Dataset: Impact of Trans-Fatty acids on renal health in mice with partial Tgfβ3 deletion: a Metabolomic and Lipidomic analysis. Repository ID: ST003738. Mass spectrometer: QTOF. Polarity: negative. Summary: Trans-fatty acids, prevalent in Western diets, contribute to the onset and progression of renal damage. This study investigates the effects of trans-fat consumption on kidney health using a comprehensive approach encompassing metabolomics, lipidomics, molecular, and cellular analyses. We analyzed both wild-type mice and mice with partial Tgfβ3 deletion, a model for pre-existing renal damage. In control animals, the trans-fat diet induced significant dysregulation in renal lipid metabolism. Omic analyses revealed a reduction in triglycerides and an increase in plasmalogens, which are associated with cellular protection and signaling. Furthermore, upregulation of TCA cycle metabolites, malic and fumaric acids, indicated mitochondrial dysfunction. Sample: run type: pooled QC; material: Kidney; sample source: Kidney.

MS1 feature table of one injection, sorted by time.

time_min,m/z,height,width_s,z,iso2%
29.79,576.861,9.8e2,18,-,-
29.79,170.911,9.6e2,24,-,-
29.80,350.862,1.4e3,10,-,-
29.80,151.895,1.0e3,12,-,-
29.80,458.863,9.7e2,72,-,-
29.84,116.986,1.8e3,11,-,-
29.84,342.849,1.2e3,138,-,-
29.84,255.939,1.2e3,102,-,-
29.84,91.022,1.2e3,37,-,-
29.84,416.848,1.1e3,147,-,-
29.84,392.885,1.0e3,10,-,-
29.85,216.871,1.0e3,19,-,-
29.87,468.832,1.4e3,548,-,-
29.87,144.870,9.7e2,31,-,-
29.89,321.894,1.3e3,134,-,-
29.89,266.151,9.8e2,20,-,-
29.90,236.928,1.2e3,36,-,-
29.90,119.932,1.2e3,58,-,-
29.90,398.883,1.1e3,35,-,-
29.92,421.840,1.7e3,680,-,-
29.92,523.989,1.1e3,128,-,-
29.92,686.763,9.8e2,18,-,-
29.94,336.864,3.3e3,129,-,-
29.94,324.889,2.4e3,468,-,-
29.94,337.205,1.1e3,41,-,-
29.94,205.985,9.7e2,11,-,-
29.95,291.883,1.2e3,20,-,-
29.95,466.829,1.0e3,26,-,-
29.95,140.995,9.7e2,14,-,-
29.97,294.884,1.1e3,10,-,-
29.97,233.946,1.0e3,8,-,-
29.99,955.970,3.8e3,952,-,-
29.99,330.896,1.2e3,37,-,-
29.99,376.945,1.1e3,7,-,-
29.99,670.029,1.1e3,140,-,-
29.99,444.013,1.1e3,26,-,-
29.99,484.830,1.0e3,10,-,-
29.99,204.890,1.0e3,23,-,-
30.00,278.907,9.7e2,19,-,-
30.02,660.819,1.1e3,82,-,-
30.02,304.984,1.0e3,16,-,-
30.04,254.987,9.9e2,10,-,-
30.05,788.946,1.0e3,99,-,-
30.05,371.902,9.6e2,6,-,-
30.09,268.897,2.6e3,558,-,-
30.09,366.906,2.3e3,460,-,-
30.09,148.953,1.1e3,26,-,-
30.10,274.863,1.3e3,71,-,-
30.10,774.946,1.0e3,11,-,-
30.10,367.904,9.7e2,34,-,-
30.12,123.005,1.6e3,174,-,-
30.12,489.827,1.3e3,99,-,-
30.14,311.961,1.1e3,39,-,-
30.15,116.929,1.4e3,81,-,-
30.15,131.968,1.1e3,11,-,-
30.15,164.836,9.7e2,38,-,-
30.17,225.915,1.1e3,260,-,-
30.19,612.965,1.0e3,63,-,-
30.19,412.893,9.6e2,10,-,-
30.22,178.951,1.6e3,109,-,-
30.22,291.886,1.1e3,5,-,-
30.22,542.824,1.0e3,44,-,-
30.24,248.884,1.5e3,181,-,-
30.24,233.945,1.3e3,29,-,-
30.24,670.779,1.1e3,99,-,-
30.24,57.961,1.0e3,18,-,-
30.25,494.870,1.1e3,60,-,-
30.25,953.107,9.6e2,6,-,-
30.27,144.870,1.1e3,39,-,-
30.27,229.916,9.9e2,13,-,-
30.29,305.864,1.9e3,121,-,-
30.30,250.982,1.2e3,176,-,-
30.30,602.796,1.0e3,15,-,-
30.30,297.827,1.0e3,19,-,-
30.32,291.883,1.1e3,8,-,-
30.32,888.939,1.1e3,155,-,-
30.32,448.975,1.0e3,100,-,-
30.32,608.037,9.8e2,39,-,-
30.35,336.859,3.1e3,11,-,-
30.35,606.038,2.2e3,308,-,-
30.35,336.877,2.0e3,11,-,-
30.35,592.835,1.2e3,370,-,-
30.35,128.932,1.1e3,31,-,-
30.37,740.080,1.4e3,317,1,-
30.37,221.025,1.2e3,94,-,-
30.39,211.918,2.2e3,595,-,-
30.39,160.976,2.0e3,10,-,-
30.39,296.990,1.4e3,380,-,-
30.40,201.893,1.1e3,123,-,-
30.42,290.934,1.1e3,16,-,-
30.42,662.962,1.1e3,22,-,-
30.42,548.800,1.1e3,23,-,-
30.44,306.911,1.5e3,226,-,-
30.44,562.969,9.9e2,23,-,-
30.45,151.892,9.7e2,32,-,-
30.47,209.927,2.1e3,492,-,-
30.47,194.951,1.1e3,14,-,-
30.47,371.004,1.1e3,11,-,-
30.47,398.881,1.0e3,47,-,-
30.47,305.914,1.0e3,56,-,-
